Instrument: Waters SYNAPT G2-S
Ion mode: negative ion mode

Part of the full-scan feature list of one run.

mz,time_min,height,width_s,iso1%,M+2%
297.019,0.37,2.4e2,23,-,-
325.139,0.37,1.2e2,14,-,-
666.019,0.42,1.7e2,32,-,-
93.058,0.60,6.1e2,20,-,-
455.123,0.60,5.9e2,23,-,-
157.021,0.60,5.8e2,17,-,-
950.593,0.60,5.0e2,26,-,-
363.102,0.60,4.5e2,26,-,-
245.085,0.60,2.5e2,23,-,-
323.158,0.60,2.3e2,32,-,-
210.046,0.60,2.3e2,26,-,-
240.053,0.60,2.2e2,26,-,-
171.075,0.60,2.2e2,29,-,-
724.454,0.65,5.2e2,40,-,-
167.117,0.65,2.9e2,18,-,-
251.097,0.65,2.7e2,32,-,-
241.110,0.65,2.6e2,38,-,-
281.104,0.65,2.6e2,26,-,-
186.048,0.65,2.3e2,26,-,-
199.103,0.65,2.2e2,20,-,-
278.140,0.65,2.0e2,35,-,-
69.008,0.65,1.6e2,52,-,-
157.096,0.65,1.6e2,34,-,-
267.158,0.70,5.9e2,18,-,-
269.176,0.70,5.2e2,26,-,-
313.199,0.70,4.2e2,32,-,-
351.176,0.70,4.2e2,32,-,-
337.178,0.70,3.9e2,221,-,-
365.226,0.70,3.7e2,64,-,-
253.146,0.70,3.5e2,43,-,-
331.116,0.70,3.3e2,35,-,-
223.138,0.70,3.0e2,24,-,-
251.133,0.70,3.0e2,23,-,-
342.199,0.70,2.9e2,23,-,-
411.226,0.70,2.8e2,47,-,-
371.234,0.70,2.8e2,35,-,-
301.164,0.70,2.8e2,52,-,-
271.191,0.70,2.8e2,32,-,-
449.276,0.70,2.7e2,37,-,-
485.198,0.70,2.7e2,58,-,-
